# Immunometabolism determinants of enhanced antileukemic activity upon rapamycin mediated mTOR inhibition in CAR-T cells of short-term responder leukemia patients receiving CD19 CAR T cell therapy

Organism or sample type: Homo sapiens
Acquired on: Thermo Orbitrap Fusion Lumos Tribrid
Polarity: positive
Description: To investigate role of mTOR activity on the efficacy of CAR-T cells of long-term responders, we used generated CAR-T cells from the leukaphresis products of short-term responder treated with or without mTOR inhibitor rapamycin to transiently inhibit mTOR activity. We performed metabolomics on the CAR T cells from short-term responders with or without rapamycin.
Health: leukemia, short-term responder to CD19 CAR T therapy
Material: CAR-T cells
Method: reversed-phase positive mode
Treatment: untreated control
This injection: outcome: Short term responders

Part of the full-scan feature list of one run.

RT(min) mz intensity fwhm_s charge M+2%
1.00 963.8142 1.0e6 4 - -
1.00 835.8284 9.6e5 4 - -
1.00 1020.8053 9.5e5 6 - -
1.00 733.8478 9.4e5 4 - -
1.00 631.8667 9.4e5 4 1 -
1.00 1031.7997 8.6e5 6 - -
1.00 900.8073 7.6e5 5 - -
1.00 1099.7832 6.6e5 6 - -
1.00 597.8731 6.5e5 3 - -
1.00 1040.7931 6.3e5 2 - -
1.00 1073.7840 6.0e5 3 - -
1.00 1005.7968 5.8e5 2 - -
1.00 862.3355 5.4e5 3 - -
1.00 639.8546 5.3e5 2 - -
1.00 1175.7630 5.3e5 3 - -
1.00 440.8697 4.7e5 4 - -
1.00 911.8022 4.7e5 3 - -
1.00 809.8220 4.4e5 4 - -
1.00 843.8157 4.4e5 4 - -
1.01 929.8221 1.6e6 5 - -
1.01 1133.7830 1.4e6 6 - -
1.01 665.8606 1.0e6 4 - -
1.01 903.8156 9.5e5 4 - -
1.01 869.8217 9.1e5 5 - -
1.01 767.8408 8.9e5 5 1 -
1.01 589.8853 8.0e5 4 - -
1.01 1337.7442 7.3e5 2 - -
1.01 937.8090 7.0e5 4 - -
1.01 1167.7713 6.9e5 5 - -
1.01 1201.7705 6.9e5 5 - -
1.01 971.8028 6.1e5 4 - -
1.01 707.8413 6.0e5 2 - -
1.01 794.3485 5.2e5 4 - -
1.01 945.7969 4.8e5 3 - -
1.01 927.8175 4.5e5 4 - -
1.01 673.8473 4.4e5 3 - -
1.01 1108.7796 4.1e5 2 - -
1.02 1065.7961 1.4e6 6 - -
1.02 173.0785 8.1e5 13 - -
1.02 629.8611 3.8e5 4 - -
1.03 997.4750 2.1e6 5 - -
1.03 1450.7207 9.0e5 5 - -
1.03 952.4849 8.4e5 4 - -
1.03 1003.7983 6.0e5 3 - -
1.04 997.8098 1.8e6 7 - -
1.04 1020.4716 1.1e6 5 - -
1.05 1187.2622 2.2e6 5 - -
1.05 1138.7732 2.1e6 6 - -
1.05 1088.1231 2.0e6 5 - -
1.05 1213.2692 1.7e6 5 - -
1.05 934.8125 1.7e6 5 - -
1.05 1149.7566 1.3e6 5 - -
1.05 1416.7252 1.2e6 6 - -
1.05 1458.7100 1.2e6 4 - -
1.05 181.0836 9.4e5 11 - -
1.05 1088.4582 8.9e5 5 - -
1.05 958.1420 8.0e5 5 - -
1.05 533.3966 6.8e5 2 - -
1.05 1269.7583 6.5e5 5 - -
1.06 1020.1373 2.1e6 5 - -
1.06 952.1501 2.0e6 5 - -
1.06 1382.7350 1.9e6 6 - -
1.06 1048.4593 1.9e6 5 - -
1.06 1221.2565 1.7e6 4 - -
1.06 1315.2497 1.7e6 3 - -
1.06 1065.4621 1.6e6 5 - -
1.06 1281.2563 1.5e6 4 - -
1.06 1121.7701 1.5e6 5 - -
1.06 1003.4672 1.4e6 4 - -
1.06 1229.4226 1.3e6 5 - -
1.06 1184.7658 1.3e6 4 - -
1.06 884.1634 1.2e6 5 - -
1.06 1116.7782 1.1e6 5 - -
1.06 1234.7470 1.1e6 5 - -
1.06 1235.0842 9.5e5 5 3 -
1.06 1357.2295 9.4e5 3 - -
1.06 1031.4534 9.2e5 3 - -
1.06 1388.0599 8.6e5 6 - -
1.06 217.1047 7.9e5 8 - -
1.06 1343.4043 7.5e5 3 - -
1.07 929.4876 2.2e6 3 - -
1.07 1189.4232 2.1e6 4 - -
1.07 980.4718 2.1e6 5 - -
1.07 1085.2815 2.0e6 6 2 -
1.07 962.7990 1.9e6 5 - -
1.07 1104.0991 1.8e6 4 - -
1.07 1156.1115 1.7e6 4 - -
1.07 1133.4489 1.6e6 6 - -
1.07 1127.2617 1.6e6 5 2 -
1.07 1013.4492 1.5e6 4 - -
1.07 1184.0972 1.5e6 5 - -
1.07 1144.4321 1.5e6 4 - -
1.07 1116.4462 1.5e6 5 - -
1.07 1398.7094 1.5e6 4 - -
1.07 1122.1027 1.4e6 3 - -
1.07 1071.1217 1.4e6 5 - -
1.07 1053.7826 1.4e6 5 - -
1.07 1280.0737 1.4e6 5 - -
1.07 1320.0713 1.4e6 4 - -
1.07 1093.2680 1.4e6 4 2 -
